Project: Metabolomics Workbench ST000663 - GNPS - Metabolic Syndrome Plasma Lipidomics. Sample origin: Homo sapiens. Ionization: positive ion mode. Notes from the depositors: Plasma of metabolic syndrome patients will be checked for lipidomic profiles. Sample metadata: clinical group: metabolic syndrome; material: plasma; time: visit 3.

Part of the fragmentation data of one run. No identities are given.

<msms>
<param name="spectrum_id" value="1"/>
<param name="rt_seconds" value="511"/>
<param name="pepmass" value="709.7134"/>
<m_z>59.0635 88.1130 264.2690 265.2617 282.2724 586.5834 604.6068 622.6028 622.6219 630.6340 707.4492 709.7115</m_z>
<y>2 34 7 1 1 6 24 8 4 2 1 100</y>
</msms>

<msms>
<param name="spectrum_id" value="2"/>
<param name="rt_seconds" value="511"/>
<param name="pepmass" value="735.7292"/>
<m_z>88.1135 184.0728 252.2665 264.2695 306.2214 357.9810 419.3039 431.3195 437.3166 604.6069 612.6144 630.6157 648.6262 687.5328 717.5282 735.7286</m_z>
<y>38 2 1 9 1 1 1 1 1 2 5 30 10 1 1 100</y>
</msms>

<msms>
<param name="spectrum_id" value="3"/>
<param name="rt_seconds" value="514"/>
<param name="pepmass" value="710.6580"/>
<m_z>88.1129 88.1226 89.1163 264.2693 413.2713 605.6022 622.6434 623.6088 650.4351 669.2136 669.2410 692.5424 693.4935 710.6685</m_z>
<y>74 22 15 21 16 100 26 39 20 34 14 34 55 45</y>
</msms>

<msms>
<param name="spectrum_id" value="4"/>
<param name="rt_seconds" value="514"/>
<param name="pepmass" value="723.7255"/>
<m_z>59.0630 88.1147 100.1163 102.1287 135.1165 149.1313 149.1411 162.1289 165.0972 175.1479 257.2190 258.2261 265.2711 319.2266 321.2079 322.2115 369.3517 370.3569 370.3850 374.0432 432.3612 495.2523 604.6060 605.6215 606.5979 622.5959 663.4411 663.4666 663.5120 688.5574 688.5944 706.4651 706.4952 723.7285</m_z>
<y>14 8 4 62 5 4 4 5 9 6 11 5 6 13 5 7 72 100 6 4 4 2 2 5 12 7 12 2 2 29 3 8 8 79</y>
</msms>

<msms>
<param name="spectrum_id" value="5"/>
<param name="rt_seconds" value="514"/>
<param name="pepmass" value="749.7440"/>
<m_z>60.0820 69.0429 102.1290 184.0715 430.3445 432.3553 632.6220 749.7477</m_z>
<y>3 2 72 15 6 12 25 100</y>
</msms>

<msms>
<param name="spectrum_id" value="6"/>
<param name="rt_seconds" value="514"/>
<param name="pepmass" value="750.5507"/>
<m_z>88.1112 102.1283 163.0779 343.1526 349.2410 391.2819 547.4731 750.5534</m_z>
<y>16 5 10 12 5 5 6 100</y>
</msms>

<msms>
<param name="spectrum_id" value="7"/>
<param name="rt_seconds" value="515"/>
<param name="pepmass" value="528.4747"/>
<m_z>87.0577 100.1145 165.0898 179.1051 429.3773 528.4712</m_z>
<y>4 4 86 10 31 100</y>
</msms>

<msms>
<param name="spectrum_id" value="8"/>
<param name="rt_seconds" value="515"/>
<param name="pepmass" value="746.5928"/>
<m_z>184.0721 282.2707 369.3535 430.3350 432.3481 450.3535 605.5396 605.5656 728.5722 744.1746 746.5957</m_z>
<y>6 1 2 5 17 10 1 3 3 1 100</y>
</msms>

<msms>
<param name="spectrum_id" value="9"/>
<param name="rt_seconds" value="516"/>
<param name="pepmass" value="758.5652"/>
<m_z>147.0650 149.0443 184.0727 207.0315 221.0838 225.0422 266.9975 281.0513 295.1031 299.0611 326.9670 341.0175 355.0693 359.0256 369.1182 400.9843 415.0340 429.0863 475.0039 503.1064 741.2042 755.7769 758.5639</m_z>
<y>9 7 22 7 23 5 6 100 7 22 11 50 39 10 4 4 44 74 3 98 4 4 72</y>
</msms>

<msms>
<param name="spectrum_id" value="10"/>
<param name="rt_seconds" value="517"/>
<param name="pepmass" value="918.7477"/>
<m_z>165.0905 184.0742 205.1200 271.1254 429.3664 429.3874 528.4766 575.4926 577.5096 577.5200 603.5269 606.6084 606.6315 627.4509 630.6027 735.6215 798.5963 831.7019 831.7412 833.5579 858.5007 858.5488 858.5721 858.6978 859.6182 865.5642 865.6831 883.6890 883.7021 918.7410</m_z>
<y>15 8 2 2 9 4 87 5 5 3 2 2 2 3 2 2 2 6 2 4 4 2 2 6 4 4 4 4 5 100</y>
</msms>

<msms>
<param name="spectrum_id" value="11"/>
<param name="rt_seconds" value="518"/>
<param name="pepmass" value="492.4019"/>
<m_z>60.0822 88.1103 102.1285 251.0536 307.1092 363.1664 419.2292 475.2910 492.3987</m_z>
<y>2 3 100 5 5 41 25 27 22</y>
</msms>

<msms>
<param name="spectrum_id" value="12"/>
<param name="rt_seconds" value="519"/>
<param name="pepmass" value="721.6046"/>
<m_z>59.0615 74.0985 149.0237 184.0689 262.2397 262.2536 264.2684 369.3458 451.2022 580.5374 630.6145 648.6216 648.6395</m_z>
<y>26 3 2 7 14 12 3 10 18 100 51 9 13</y>
</msms>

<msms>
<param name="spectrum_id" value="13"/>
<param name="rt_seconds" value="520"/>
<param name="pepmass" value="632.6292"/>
<m_z>262.2519 263.2578 264.2547 265.3296 266.2841 268.3000 281.2567 284.2969 349.3436 366.3768 614.6218 630.6155 632.6282</m_z>
<y>4 5 1 1 30 5 1 4 1 1 37 3 100</y>
</msms>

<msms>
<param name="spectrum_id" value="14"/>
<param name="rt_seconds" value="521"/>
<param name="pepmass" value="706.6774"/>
<m_z>59.0633 81.0688 149.1321 153.1236 261.2216 262.2569 263.2349 313.2794 333.2904 339.2788 339.2934 367.3423 369.3548 383.3177 385.3391 407.3124 408.2955 409.3312 411.3499 433.3299 435.3484 461.3620 489.3813 519.4285 547.4675 573.4681 573.4874 601.5132 601.5507 630.6312 647.5317 671.5522 671.5942 689.5680 689.5969 706.6769</m_z>
<y>11 2 2 2 9 2 4 4 10 4 8 3 3 9 18 24 4 33 22 36 21 14 4 16 50 4 19 14 8 2 6 27 2 31 3 100</y>
</msms>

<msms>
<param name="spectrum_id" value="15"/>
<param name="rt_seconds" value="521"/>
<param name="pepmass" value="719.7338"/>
<m_z>88.1151 184.0731 369.3602 370.3482 575.4413 589.4503 614.6136 632.6318 701.5576 701.6044 701.6380 702.5317 717.2418 717.2721 719.7261</m_z>
<y>39 8 10 10 3 3 10 20 14 4 11 4 11 11 100</y>
</msms>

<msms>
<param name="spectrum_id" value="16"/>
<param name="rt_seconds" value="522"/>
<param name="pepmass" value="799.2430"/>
<m_z>59.0605 149.0249 167.0267 184.0785 261.1461 279.1572 391.2910 763.6295</m_z>
<y>25 38 14 7 9 18 100 29</y>
</msms>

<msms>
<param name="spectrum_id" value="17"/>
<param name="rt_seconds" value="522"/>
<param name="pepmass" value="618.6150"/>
<m_z>250.2498 252.2674 264.2677 278.2869 282.2794 354.3686 371.3522 588.5948 600.6038 618.6120</m_z>
<y>5 8 69 2 12 2 2 4 13 100</y>
</msms>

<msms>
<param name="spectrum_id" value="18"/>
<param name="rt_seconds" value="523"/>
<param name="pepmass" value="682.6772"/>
<m_z>59.0625 184.0705 184.0831 252.2608 264.2687 265.2666 265.2788 465.3830 496.2715 497.2645 497.2770 497.2867 553.3315 601.5918 609.4002 618.6012 619.6229 637.6119 637.6299 637.6451 647.5571 647.5804 665.4539 682.6768</m_z>
<y>11 4 2 5 20 13 6 3 7 3 8 3 5 8 11 27 100 11 7 21 4 28 86 37</y>
</msms>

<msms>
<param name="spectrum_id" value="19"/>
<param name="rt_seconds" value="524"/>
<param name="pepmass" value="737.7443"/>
<m_z>59.0627 60.0848 88.1143 102.1287 178.9995 194.9946 265.2632 266.2867 418.3277 431.2668 436.3477 437.3462 450.2955 579.5369 618.6144 618.6262 619.6215 620.5958 620.6354 626.5616 636.6178 636.6542 638.6321 650.6451 702.5497 702.5767 719.6642 720.5982 737.7418</m_z>
<y>3 1 6 44 1 1 3 4 4 1 1 1 4 6 2 1 2 3 4 4 3 2 2 2 2 7 1 5 100</y>
</msms>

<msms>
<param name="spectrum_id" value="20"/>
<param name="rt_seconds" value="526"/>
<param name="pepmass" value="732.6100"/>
<m_z>137.1331 184.0724 185.0802 261.2155 339.2835 409.3154 433.3092 433.3327 435.3418 437.3581 461.3581 489.3882 517.4221 521.4525 545.4553 573.4843 599.5046 627.5389 697.6060 715.5557 715.6063 732.6089</m_z>
<y>1 17 2 5 2 2 1 13 23 30 22 4 2 5 7 32 27 3 3 3 9 100</y>
</msms>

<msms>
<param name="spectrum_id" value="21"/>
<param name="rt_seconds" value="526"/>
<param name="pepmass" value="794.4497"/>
<m_z>59.0609 418.3345 734.5729 734.6041 794.4518</m_z>
<y>4 21 28 100 37</y>
</msms>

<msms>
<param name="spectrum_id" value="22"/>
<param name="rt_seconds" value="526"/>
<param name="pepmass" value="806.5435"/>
<m_z>184.0760 415.2098 623.5061 624.0190</m_z>
<y>100 12 57 14</y>
</msms>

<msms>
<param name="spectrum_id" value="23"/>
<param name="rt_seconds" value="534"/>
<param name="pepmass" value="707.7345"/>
<m_z>59.0653 88.1131 262.2532 279.2865 339.2818 410.3649 413.2553 468.4086 523.4570 524.4721 620.6337 620.6546 639.6542 644.6248 644.6534 648.5472 662.6420 672.5980 690.5423 707.7352</m_z>
<y>4 60 32 8 4 9 14 10 21 57 17 26 20 12 12 24 6 15 24 100</y>
</msms>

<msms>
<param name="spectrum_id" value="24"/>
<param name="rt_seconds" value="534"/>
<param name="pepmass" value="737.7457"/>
<m_z>88.1131 179.0022 264.2680 282.2807 313.2785 432.2763 466.2821 579.5174 579.5626 614.6002 620.6287 632.6296 638.6474 650.6438 702.5698 720.5712 737.7450</m_z>
<y>41 1 4 1 1 1 1 2 1 1 2 29 1 9 2 2 100</y>
</msms>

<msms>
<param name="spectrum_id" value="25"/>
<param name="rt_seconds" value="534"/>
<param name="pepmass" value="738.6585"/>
<m_z>59.0620 88.1132 89.1161 264.2683 265.2636 282.2731 348.3267 429.3867 482.3198 580.5261 615.6274 621.6419 632.6298 633.6333 633.6747 650.6440 651.6386 651.6719 656.6531 658.4828 672.6437 678.5122 703.5621 721.5138 721.6282</m_z>
<y>4 100 11 20 6 5 5 3 8 6 14 6 17 64 2 9 24 2 3 4 6 3 11 4 6</y>
</msms>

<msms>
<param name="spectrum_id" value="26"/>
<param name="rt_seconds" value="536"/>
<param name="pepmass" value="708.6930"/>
<m_z>59.0631 263.2368 264.2661 409.3307 411.3448 435.3449 437.3612 463.3769 491.4084 493.4188 519.4382 547.4675 575.5018 603.5293 632.6305 650.6308 673.6179 691.5781 706.3280 708.6908</m_z>
<y>20 2 2 15 26 30 7 3 4 2 3 3 35 7 6 1 1 1 1 100</y>
</msms>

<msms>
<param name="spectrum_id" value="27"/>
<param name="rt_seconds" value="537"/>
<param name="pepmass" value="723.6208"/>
<m_z>59.0622 74.0975 264.2685 435.3504 614.6307 632.6316 663.4541 706.5010</m_z>
<y>6 8 2 6 4 32 15 100</y>
</msms>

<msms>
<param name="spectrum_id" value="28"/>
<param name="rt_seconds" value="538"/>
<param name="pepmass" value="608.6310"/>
<m_z>268.2994 286.3060 340.3553 590.6191 591.5493 606.6885 608.6278</m_z>
<y>32 5 11 30 2 2 100</y>
</msms>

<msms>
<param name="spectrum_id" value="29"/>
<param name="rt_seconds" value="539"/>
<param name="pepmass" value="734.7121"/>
<m_z>135.1143 184.0720 237.2287 263.2401 264.2682 265.2441 311.2575 319.2690 327.0817 435.3436 437.3581 439.3779 461.3619 463.3736 465.3836 489.3767 489.4032 491.3915 491.4225 517.4210 519.4375 545.4468 545.4632 547.4670 550.4846 551.4935 573.4868 601.5128 627.2711 658.6349 699.5932 717.5939 732.2520 734.7217</m_z>
<y>2 8 3 7 3 3 3 3 4 46 100 20 3 56 9 5 6 5 3 50 32 10 2 10 5 7 49 48 3 3 10 13 6 8</y>
</msms>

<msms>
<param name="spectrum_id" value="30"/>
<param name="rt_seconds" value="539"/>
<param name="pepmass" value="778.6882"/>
<m_z>88.1132 221.0438 237.0433 239.0632 253.0313 357.0625 371.3153 467.4110 491.3452 495.4378 505.3788 507.3365 547.4799 549.4891 549.5140 575.4993 577.5017 577.5319 672.6236 725.5731 725.6171 731.5791 743.6176 761.6224 761.6445 778.6832</m_z>
<y>7 3 4 4 2 3 3 12 8 3 5 5 3 10 4 100 3 4 8 5 6 2 47 10 5 37</y>
</msms>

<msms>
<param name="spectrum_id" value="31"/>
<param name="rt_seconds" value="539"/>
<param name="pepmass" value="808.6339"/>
<m_z>184.0742 432.3452 450.3529 450.3635 495.4598 509.4184 523.4612 535.4246 537.4674 549.4762 563.4619 591.4930 625.5048 748.5211 748.6102 806.0117</m_z>
<y>12 8 3 3 2 5 4 10 2 3 8 5 4 3 100 3</y>
</msms>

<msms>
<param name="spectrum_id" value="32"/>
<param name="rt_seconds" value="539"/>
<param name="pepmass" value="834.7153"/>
<m_z>184.0744 311.2513 355.0650 356.0685 370.3567 427.3768 432.3571 521.4561 523.4660 535.4333 537.4462 545.4641 547.4689 549.4906 550.5023 561.4471 563.4622 565.4854 575.4896 575.5236 577.5270 589.4789 591.4978 617.5161 629.5419 651.5160 672.6113 673.6201 728.5700 730.5793 748.5991 774.5691 775.5175 817.6823 817.7026 834.7097</m_z>
<y>11 4 5 2 2 1 3 13 2 19 27 2 20 12 2 15 16 3 9 2 4 22 5 10 2 2 4 4 4 3 1 4 2 9 5 100</y>
</msms>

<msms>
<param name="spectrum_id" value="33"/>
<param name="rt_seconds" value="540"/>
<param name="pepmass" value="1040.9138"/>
<m_z>264.2676 614.6183 632.6295 650.6371 731.5018 1040.9243</m_z>
<y>6 7 100 50 4 2</y>
</msms>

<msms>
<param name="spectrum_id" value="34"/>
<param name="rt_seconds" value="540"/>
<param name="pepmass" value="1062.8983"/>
<m_z>310.3058 413.2642 632.6046 666.5966 672.6218 1045.8284 1062.9009</m_z>
<y>2 12 2 3 100 8 47</y>
</msms>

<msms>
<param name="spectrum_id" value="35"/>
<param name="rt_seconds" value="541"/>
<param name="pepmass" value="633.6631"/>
<m_z>252.2686 253.2694 264.2677 265.2707 282.2773 283.2794 368.3869 369.3906 603.6243 615.6226</m_z>
<y>7 6 100 74 15 10 3 5 10 25</y>
</msms>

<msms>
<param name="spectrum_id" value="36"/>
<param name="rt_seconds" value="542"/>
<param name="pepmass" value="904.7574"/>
<m_z>88.1135 184.0728 277.2155 293.2108 313.2714 571.4711 573.4836 575.4967 577.5147 587.4617 589.4770 595.4722 597.4838 601.5296 605.4724 613.4781 621.3096 631.4892 729.5992 769.6255 845.6203 851.7029 851.7288 853.7216 869.7193 886.7424 887.5654 887.7273 904.7475</m_z>
<y>2 2 1 6 1 1 2 8 18 1 4 1 2 1 21 6 2 32 1 1 1 2 1 6 9 2 12 6 100</y>
</msms>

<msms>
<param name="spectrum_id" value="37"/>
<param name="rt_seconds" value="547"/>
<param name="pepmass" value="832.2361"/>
<m_z>147.0661 149.0438 184.0726 207.0286 221.0819 266.9959 281.0501 285.0119 295.1018 299.0601 326.9651 341.0149 355.0683 400.9812 415.0351 429.0864 489.0488 503.1035 519.4552 520.4451 545.4530 577.1206 599.4990 600.5028 602.5120 649.5057 814.6595 815.1862 815.2234 832.2357</m_z>
<y>1 1 2 1 4 1 8 1 1 2 1 4 29 1 4 5 1 4 1 3 1 3 2 3 1 1 1 1 1 100</y>
</msms>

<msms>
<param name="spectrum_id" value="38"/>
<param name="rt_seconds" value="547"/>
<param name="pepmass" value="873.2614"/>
<m_z>59.0615 59.0793 184.0728 186.0827 573.4463 575.4572 577.4598 599.5161 601.5237 686.6428 768.8436 785.5747 785.6064 786.6097 786.6315 855.6504 855.6898 855.7226 855.7421 873.2727</m_z>
<y>12 4 99 11 6 3 3 29 10 17 15 66 26 4 11 15 48 14 12 100</y>
</msms>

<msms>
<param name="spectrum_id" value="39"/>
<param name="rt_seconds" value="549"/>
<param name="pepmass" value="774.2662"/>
<m_z>88.1130 147.0703 184.0689 221.0854 222.0856 225.0383 237.2469 281.0384 281.0555 295.1047 296.0994 296.1137 369.1154 371.1224 475.4670 517.1684 518.4321 755.7038 757.2794 774.2592</m_z>
<y>2 6 8 18 4 2 4 3 6 12 4 2 10 5 8 6 2 39 20 100</y>
</msms>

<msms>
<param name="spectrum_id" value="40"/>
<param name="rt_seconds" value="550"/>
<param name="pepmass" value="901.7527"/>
<m_z>59.0649 88.1163 184.0718 587.4453 587.4727 589.4702 599.5056 599.5217 601.5252 737.4410 739.7271 813.6122 813.6806 814.6097 814.6378 839.5128 841.4706 841.5116 841.5853 857.6204 901.7498</m_z>
<y>2 1 8 1 3 8 1 2 10 5 3 3 1 3 1 1 1 1 1 3 100</y>
</msms>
